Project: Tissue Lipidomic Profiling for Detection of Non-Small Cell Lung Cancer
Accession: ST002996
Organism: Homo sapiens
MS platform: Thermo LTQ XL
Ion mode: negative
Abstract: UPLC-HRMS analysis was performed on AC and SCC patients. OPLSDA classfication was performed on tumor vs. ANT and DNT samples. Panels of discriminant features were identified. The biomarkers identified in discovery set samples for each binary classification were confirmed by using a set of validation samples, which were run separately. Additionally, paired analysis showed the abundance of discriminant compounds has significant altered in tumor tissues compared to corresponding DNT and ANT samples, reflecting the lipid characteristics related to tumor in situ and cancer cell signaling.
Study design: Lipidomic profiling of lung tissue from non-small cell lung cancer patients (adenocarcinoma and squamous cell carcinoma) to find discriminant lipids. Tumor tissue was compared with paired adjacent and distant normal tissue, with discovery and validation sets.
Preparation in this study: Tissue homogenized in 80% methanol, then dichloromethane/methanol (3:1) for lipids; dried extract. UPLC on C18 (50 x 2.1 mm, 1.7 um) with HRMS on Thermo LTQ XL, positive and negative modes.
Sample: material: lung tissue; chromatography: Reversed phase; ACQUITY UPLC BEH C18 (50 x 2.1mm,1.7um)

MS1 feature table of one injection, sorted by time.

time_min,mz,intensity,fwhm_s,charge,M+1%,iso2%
12.97,139.013,4.7e4,120,-,-,-
12.99,313.238,5.0e4,126,-,-,-
12.99,787.619,4.0e4,32,-,-,-
13.01,682.573,4.5e5,33,-,-,-
13.01,644.596,2.3e5,15,-,-,-
13.01,729.612,1.4e5,28,1,43,-
13.01,458.421,4.9e4,23,-,-,-
13.01,910.650,3.4e4,17,-,-,-
13.01,718.598,3.0e4,9,-,-,-
13.01,185.117,2.8e4,14,-,-,-
13.01,109.998,2.6e4,20,-,-,-
13.03,145.998,6.1e5,54,-,-,-
13.03,180.972,6.1e4,44,-,-,-
13.03,221.154,5.5e4,58,-,-,-
13.03,256.954,4.6e4,24,-,-,-
13.03,122.034,3.8e4,22,-,-,-
13.03,167.035,2.7e4,10,-,-,-
13.06,116.024,1.2e5,217,-,-,-
13.06,151.039,3.9e4,39,-,-,-
13.08,683.575,2.0e5,33,-,-,-
13.08,112.982,1.2e5,7,-,-,-
13.08,703.599,4.6e4,23,-,-,-
13.08,311.222,3.9e4,22,-,-,-
13.08,952.688,3.3e4,16,-,-,-
13.08,663.562,3.0e4,14,-,-,-
13.08,172.096,2.7e4,15,-,-,-
13.10,655.562,3.0e5,42,1,60,22
13.10,126.001,7.9e4,58,-,-,-
13.10,734.629,4.6e4,22,-,-,-
13.10,368.267,4.1e4,20,-,-,-
13.10,778.964,3.1e4,19,-,-,-
13.10,172.652,3.0e4,22,-,-,-
13.12,654.559,4.2e5,25,-,-,-
13.12,764.605,1.2e5,32,1,50,-
13.12,191.106,6.5e4,119,-,-,-
13.12,113.987,5.1e4,99,-,-,-
13.12,215.128,3.7e4,25,-,-,-
13.12,234.015,3.2e4,16,-,-,-
13.12,229.144,2.9e4,11,-,-,-
13.12,186.004,2.9e4,17,-,-,-
13.14,121.003,4.6e5,138,-,-,-
13.14,871.667,9.2e4,31,-,-,-
13.14,154.013,5.3e4,26,-,-,-
13.14,155.035,4.7e4,14,-,-,-
13.14,163.039,3.9e4,140,-,-,-
13.14,667.062,3.3e4,22,-,-,-
13.14,145.014,3.2e4,14,-,-,-
13.18,133.998,5.6e5,19,-,-,-
13.20,645.600,1.0e5,36,-,-,-
13.20,789.623,4.6e4,9,-,-,-
13.20,112.998,4.2e4,175,-,-,-
13.22,769.622,5.0e5,22,1,46,-
13.22,618.582,8.7e4,31,-,-,-
13.22,297.243,5.9e4,33,-,-,-
13.22,162.981,5.0e4,55,-,-,-
13.22,901.700,4.5e4,20,-,-,-
13.22,169.050,4.3e4,39,-,-,-
13.22,179.045,4.0e4,17,-,-,-
13.22,201.988,3.9e4,11,-,-,-
13.22,138.008,3.5e4,18,-,-,-
13.22,193.086,3.1e4,39,-,-,-
13.23,670.598,1.3e5,22,1,54,-
13.23,146.034,6.5e4,25,-,-,-
13.23,666.058,6.5e4,52,-,-,-
13.23,738.586,6.0e4,17,1,57,-
13.23,150.001,5.2e4,24,-,-,-
13.23,281.248,3.5e4,10,-,-,-
13.25,757.592,9.1e4,20,-,-,-
13.25,173.117,3.1e4,12,-,-,-
13.25,139.002,3.0e4,19,-,-,-
13.25,148.050,2.7e4,18,-,-,-
13.29,1017.726,3.6e5,25,-,-,-
13.29,893.663,1.3e5,11,-,-,-
13.29,249.977,1.1e5,8,-,-,-
13.29,235.925,8.0e4,8,-,-,-
13.29,959.524,7.1e4,12,-,-,-
13.29,726.624,6.8e4,14,-,-,-
13.29,951.682,6.5e4,4,-,-,-
13.29,619.585,4.9e4,10,-,-,-
13.29,227.128,4.8e4,9,-,-,-
13.29,184.014,4.1e4,25,-,-,-
13.31,847.646,1.9e5,17,1,65,-
13.31,870.663,1.9e5,43,-,-,-
13.31,696.614,1.6e5,33,1,58,-
13.31,743.606,1.5e5,11,1,56,-
13.31,784.608,1.1e5,17,-,-,-
13.31,947.028,8.4e4,14,1,88,-
13.31,119.023,8.3e4,11,-,-,-
13.31,151.013,8.1e4,19,-,-,-
13.31,109.003,3.8e4,29,-,-,-
13.33,925.661,3.9e5,34,-,-,-
13.33,771.635,3.7e5,47,1,50,-
13.33,860.638,3.3e5,22,-,-,-
13.33,990.708,2.1e5,19,1,65,33
13.33,886.653,1.9e5,18,1,57,-
13.33,922.655,1.8e5,8,1,66,-
13.33,1170.288,1.3e5,9,2,84,-
13.33,900.649,1.3e5,18,-,-,-
13.33,821.630,1.3e5,12,1,39,-
13.33,145.049,8.7e4,182,-,-,-
13.33,762.943,7.3e4,12,-,-,-
13.33,797.965,6.0e4,9,2,74,-
13.33,890.639,5.7e4,14,-,-,-
13.33,706.590,4.8e4,17,-,-,-
13.33,145.085,4.5e4,75,-,-,-
13.33,186.112,4.2e4,41,-,-,-
13.33,733.609,4.2e4,22,-,-,-
13.33,899.686,3.6e4,9,-,-,-
13.35,1016.724,5.2e5,64,-,-,-
13.35,844.646,2.5e5,11,1,45,-
13.35,856.606,2.5e5,39,-,-,-
13.35,849.617,2.2e5,11,-,-,-
13.35,1154.775,1.9e5,19,1,65,-
13.35,912.669,1.8e5,19,-,-,-
13.35,792.612,1.5e5,19,-,-,-
13.35,793.589,1.3e5,6,-,-,-
13.35,863.686,1.0e5,15,-,-,-
13.35,716.556,8.2e4,21,-,-,-
13.35,1182.796,7.1e4,11,2,186,-
13.35,207.916,4.5e4,43,-,-,-
13.35,671.465,4.4e4,10,-,-,-
13.35,325.217,4.1e4,22,-,-,-
13.35,789.967,3.7e4,12,-,-,-
13.35,208.167,2.7e4,8,-,-,-
13.37,716.619,3.6e5,22,1,53,-
13.37,777.961,3.5e5,33,-,-,-
13.37,742.574,3.3e5,14,1,39,-
13.37,1185.734,1.6e5,14,-,-,-
13.37,792.586,1.4e5,12,-,-,-
13.37,817.641,8.5e4,23,-,-,-
13.37,808.664,7.8e4,6,-,-,-
13.37,918.620,6.0e4,19,-,-,-
13.37,688.588,4.2e4,17,-,-,-
13.40,885.548,5.3e5,32,-,-,-
13.40,1166.776,3.4e5,10,1,47,-
13.40,899.647,2.6e5,50,-,-,-
13.40,843.656,2.3e5,18,-,-,-
13.40,662.558,1.8e5,22,-,-,-
13.40,840.572,1.7e5,32,1,45,-
13.40,753.560,1.7e5,41,-,-,-
13.40,776.453,1.1e5,15,-,-,-
13.40,857.745,8.3e4,9,-,-,-
13.40,836.627,7.8e4,17,-,-,-
13.40,973.644,5.4e4,10,-,-,-
13.40,1149.807,5.0e4,14,-,-,-
13.40,700.499,4.8e4,15,-,-,-
13.40,180.005,3.7e4,10,-,-,-
13.42,637.587,5.3e5,11,-,-,-
13.42,799.664,2.6e5,11,-,-,-
13.42,861.550,2.3e5,28,-,-,-
13.42,927.672,1.9e5,12,-,-,-
13.42,893.697,1.1e5,15,-,-,-
13.42,724.525,1.0e5,23,-,-,-
13.42,892.605,1.0e5,23,1,81,-
13.42,736.528,8.6e4,25,-,-,-
13.42,1019.735,6.8e4,10,-,-,-
13.42,946.691,6.3e4,14,-,-,-
13.42,577.519,6.1e4,17,-,-,-
13.42,185.081,5.1e4,155,-,-,-
13.42,213.988,3.6e4,34,-,-,-
13.44,866.588,2.8e5,22,1,48,-
13.44,920.674,2.6e5,9,1,46,-
13.44,948.705,1.7e5,16,1,74,-
13.44,769.557,1.0e5,29,-,-,-
13.44,1171.292,7.5e4,16,-,-,-
13.44,481.331,7.1e4,24,-,-,-
13.44,919.626,6.3e4,21,-,-,-
13.44,922.506,5.7e4,11,-,-,-
13.44,113.023,5.7e4,16,-,-,-
13.44,191.106,4.0e4,10,-,-,-
13.46,824.614,5.0e5,17,1,48,-
13.46,886.551,3.4e5,29,1,45,-
13.46,794.568,2.5e5,41,-,-,-
13.46,191.019,2.4e5,27,-,-,-
13.46,869.610,2.4e5,30,-,-,-
13.46,1152.761,1.6e5,31,1,76,-
13.46,1154.843,1.5e5,21,-,-,-
13.46,136.998,1.5e5,50,-,-,-
13.46,1186.736,1.5e5,15,-,-,-
13.46,854.590,1.4e5,17,1,48,-
13.46,783.966,1.3e5,12,2,89,-
13.46,505.331,1.3e5,17,-,-,-
13.46,423.326,1.2e5,20,-,-,-
13.46,868.644,1.0e5,27,-,-,-
13.46,794.607,8.4e4,37,-,-,-
13.46,764.581,8.3e4,27,-,-,-
13.46,211.153,7.8e4,15,-,-,-
13.46,600.499,6.7e4,17,-,-,-
13.46,695.626,6.4e4,7,-,-,-
13.46,773.647,5.5e4,32,-,-,-
13.46,157.086,5.3e4,27,-,-,-
13.48,742.538,5.7e5,36,1,44,-
13.48,1169.837,3.5e5,11,1,74,30
13.48,767.542,3.2e5,28,1,64,-
13.48,1178.776,2.3e5,20,-,-,-
13.48,818.627,2.2e5,15,1,53,-
13.48,802.559,2.1e5,33,1,74,-
13.48,790.595,1.6e5,30,1,50,-
13.48,778.464,1.4e5,38,-,-,-
13.48,1198.802,1.2e5,14,1,62,-
13.48,894.661,1.2e5,12,1,54,-
13.48,768.590,1.1e5,18,-,-,-
13.48,717.526,1.0e5,33,1,53,-
13.48,920.634,9.4e4,27,-,-,-
13.48,840.611,8.6e4,20,-,-,-
13.48,901.660,7.9e4,9,-,-,-
13.48,938.684,7.8e4,11,-,-,-
13.48,798.563,5.8e4,12,-,-,-
13.48,646.613,4.4e4,10,-,-,-
13.52,776.554,5.6e5,39,1,43,-
13.52,1187.748,2.5e5,21,1,66,-
13.52,903.717,2.2e5,11,1,72,-
13.52,778.615,2.1e5,9,1,58,-
13.52,610.540,1.4e5,16,-,-,-
13.52,761.610,1.1e5,7,-,-,-
13.52,727.621,9.4e4,10,-,-,-
13.52,811.673,9.1e4,9,1,50,-
13.52,977.763,9.0e4,18,1,81,-
13.52,939.682,8.9e4,22,1,79,-
13.52,701.604,8.6e4,7,-,-,-
13.52,636.556,8.0e4,15,-,-,-
13.52,694.596,6.3e4,17,-,-,-
13.53,684.614,3.2e5,14,1,63,-
13.53,814.559,3.1e5,36,-,-,-
13.53,1004.725,1.6e5,11,1,68,-
13.53,669.577,1.3e5,12,1,57,-
13.53,835.532,1.2e5,29,-,-,-
13.53,700.601,1.0e5,9,-,-,-
13.53,1177.294,9.4e4,9,-,-,-
13.53,837.640,8.8e4,20,1,55,-
13.53,889.577,6.7e4,18,-,-,-
13.53,204.004,5.5e4,11,-,-,-
13.55,704.618,5.1e5,11,1,55,13
13.55,785.650,3.8e5,10,1,40,13
13.55,913.663,2.5e5,14,1,54,-
13.55,716.523,2.1e5,38,-,-,-
13.55,695.595,1.5e5,15,-,-,-
13.55,795.573,1.3e5,39,-,-,-
13.55,459.326,1.0e5,42,-,-,-
13.55,882.621,8.2e4,18,-,-,-
13.55,720.575,7.5e4,7,-,-,-
13.55,157.049,7.0e4,15,-,-,-
13.55,724.499,6.5e4,12,-,-,-
13.55,752.600,5.8e4,11,-,-,-
13.55,664.619,5.5e4,8,-,-,-
13.55,774.565,5.2e4,8,-,-,-
13.55,211.420,5.0e4,7,-,-,-
13.55,495.477,3.8e4,16,-,-,-
13.57,820.642,5.7e5,10,1,58,15
13.57,746.591,2.6e5,10,1,61,-
13.57,811.530,2.1e5,34,-,-,-
13.57,727.547,1.9e5,42,-,-,-
13.57,760.513,1.8e5,26,-,-,-
13.57,668.574,1.7e5,10,-,-,-
13.57,1179.779,1.5e5,21,-,-,-
13.57,787.625,1.4e5,6,-,-,-
13.57,804.631,1.2e5,30,1,56,-
13.57,862.553,1.1e5,29,-,-,-
13.57,762.564,8.1e4,24,-,-,-
13.57,671.465,6.1e4,17,-,-,-
13.57,1001.719,6.0e4,7,-,-,-
13.57,718.633,5.6e4,8,-,-,-
13.57,141.019,5.5e4,16,-,-,-
13.59,902.702,8.0e4,14,-,-,-
13.59,235.925,5.2e4,18,-,-,-
13.63,708.615,3.4e5,17,-,-,-
13.63,231.931,2.2e5,21,-,-,-
13.63,775.950,1.1e5,33,-,-,-
13.63,959.523,9.0e4,14,-,-,-
13.63,890.695,8.1e4,10,-,-,-
13.63,1177.795,8.0e4,16,-,-,-
13.63,134.893,7.8e4,14,-,-,-
13.63,842.554,7.5e4,25,-,-,-
13.63,223.027,5.3e4,7,-,-,-
13.63,674.483,4.7e4,12,-,-,-
13.63,915.667,4.5e4,9,-,-,-
13.63,223.133,3.9e4,7,-,-,-
13.65,812.543,4.2e5,37,1,51,-
13.65,810.528,4.0e5,31,-,-,-
13.65,803.626,2.7e5,32,-,-,-
13.65,836.542,1.7e5,28,1,60,-
13.65,699.496,1.2e5,26,-,-,-
13.65,812.615,9.6e4,10,-,-,-
13.65,1034.736,9.4e4,7,-,-,-
13.65,991.711,6.5e4,5,-,-,-
13.65,769.951,5.9e4,9,-,-,-
13.65,828.575,5.0e4,14,-,-,-
13.65,611.542,4.7e4,9,-,-,-
13.67,786.528,6.1e5,29,1,40,-
13.67,838.559,4.3e5,41,1,57,-
13.67,786.599,1.8e5,7,-,-,-
13.67,772.549,1.6e5,15,-,-,-
13.67,815.562,1.4e5,43,-,-,-
13.67,723.494,1.2e5,39,-,-,-
13.67,836.618,1.1e5,10,-,-,-
13.67,1151.823,1.1e5,28,1,106,-
13.67,834.527,9.5e4,25,-,-,-
13.67,163.002,5.3e4,16,-,-,-
13.69,676.624,5.9e5,8,1,49,-
13.69,863.564,4.6e5,25,1,51,-
13.69,1153.839,2.1e5,11,-,-,-
13.69,884.637,1.9e5,11,1,44,-
13.69,790.974,1.5e5,5,1,59,-
13.69,131.202,9.2e4,7,-,-,-
13.69,131.199,8.0e4,7,-,-,-
13.69,824.578,7.0e4,5,-,-,-
13.69,960.528,6.8e4,9,-,-,-
13.69,913.583,6.7e4,27,-,-,-
13.69,131.310,6.1e4,6,-,-,-
13.69,131.313,6.0e4,6,-,-,-
13.71,874.700,5.6e5,8,-,-,-
13.71,650.609,4.7e5,7,1,50,-
13.71,728.639,2.5e5,13,1,40,-
13.71,187.941,1.6e5,25,-,-,-
13.71,179.045,4.4e4,10,-,-,-
13.74,888.668,4.5e5,9,1,53,-
13.74,726.544,4.1e5,44,-,-,-
13.74,862.656,2.3e5,11,1,66,-
13.74,791.553,2.1e5,39,-,-,-
13.74,738.465,6.7e4,19,-,-,-
13.76,784.613,3.6e5,16,-,-,-
13.76,736.645,1.5e5,13,-,-,-
13.76,762.528,1.2e5,26,-,-,-
13.76,173.407,1.0e5,10,-,-,-
13.78,173.156,2.6e5,10,-,-,-
13.78,953.692,1.0e5,10,-,-,-
13.78,734.626,8.7e4,11,-,-,-
13.78,551.503,8.3e4,7,-,-,-
13.80,849.661,4.4e5,15,1,57,39
13.80,214.924,3.0e5,11,-,-,-
13.80,215.175,1.5e5,11,-,-,-
13.80,303.232,6.3e4,29,-,-,-
13.82,620.596,5.4e5,8,1,57,-
13.82,112.982,1.7e5,11,-,-,-
13.82,1184.302,1.6e5,12,2,110,-
13.82,938.684,1.4e5,7,-,-,-
13.82,1055.729,1.2e5,13,-,-,-
13.82,133.013,1.1e5,13,-,-,-
13.82,689.620,1.0e5,11,-,-,-
13.82,922.650,9.1e4,20,-,-,-
13.85,702.514,1.2e5,12,-,-,-
13.85,940.698,1.2e5,12,-,-,-
13.87,698.628,4.1e5,9,1,52,-
13.87,914.684,3.6e5,9,1,59,25
13.87,859.580,1.7e5,5,-,-,-
13.87,673.481,1.4e5,28,-,-,-
13.87,207.999,8.7e4,70,-,-,-
13.89,771.637,6.1e5,8,1,64,10
13.89,910.691,1.6e5,10,-,-,-
13.89,770.605,1.1e5,11,-,-,-
13.89,804.630,1.1e5,16,-,-,-
13.89,882.704,1.0e5,16,-,-,-
13.89,699.496,8.7e4,24,-,-,-
13.89,180.030,5.5e4,17,-,-,-
13.91,898.652,5.2e5,15,1,41,-
13.91,700.499,6.3e4,9,-,-,-
13.93,850.631,6.2e5,10,1,46,-
13.93,852.643,2.8e5,7,1,47,-
13.93,1031.730,1.8e5,24,1,67,-
13.93,950.721,1.5e5,18,1,82,-
13.93,1189.764,7.8e4,17,-,-,-
13.93,775.950,6.1e4,7,-,-,-
13.97,145.998,4.4e5,6,-,-,-
13.97,925.664,1.1e5,39,-,-,-
13.97,1185.734,7.5e4,33,-,-,-
13.97,115.038,4.2e4,17,-,-,-
13.97,218.161,3.5e4,12,-,-,-
13.98,763.627,2.7e5,7,1,33,-
13.98,664.623,1.5e5,9,1,57,-
13.98,981.715,1.5e5,10,-,-,-
13.98,828.639,1.4e5,10,-,-,-
13.98,686.604,1.3e5,9,-,-,-
13.98,866.589,9.5e4,30,-,-,-
13.98,760.514,7.7e4,26,-,-,-
13.98,204.004,6.7e4,161,-,-,-
13.98,188.020,6.5e4,10,-,-,-
13.98,836.544,6.2e4,34,-,-,-
13.98,747.564,5.1e4,22,-,-,-
13.98,739.473,4.8e4,16,-,-,-
14.00,929.685,2.5e5,25,1,36,-
14.00,711.624,2.2e5,7,-,-,-
14.00,685.612,1.5e5,8,-,-,-
14.00,895.623,1.2e5,16,-,-,-
14.00,1021.752,3.5e4,17,-,-,-
14.00,123.900,3.1e4,23,-,-,-
14.02,1007.731,4.4e5,14,1,71,-
14.02,145.998,4.2e5,230,-,-,-
14.02,739.662,9.2e4,12,-,-,-
14.02,737.610,7.8e4,9,-,-,-
14.02,227.020,4.8e4,159,-,-,-
14.02,162.981,4.6e4,22,-,-,-
14.02,805.641,4.1e4,14,-,-,-
14.02,819.590,3.2e4,11,-,-,-
14.04,696.609,8.3e4,15,-,-,-
14.04,658.590,8.2e4,7,-,-,-
14.04,820.642,7.3e4,25,-,-,-
14.04,813.684,6.1e4,11,-,-,-
14.04,119.023,5.4e4,8,-,-,-
14.04,1186.737,5.3e4,33,-,-,-
14.04,867.591,4.7e4,14,-,-,-
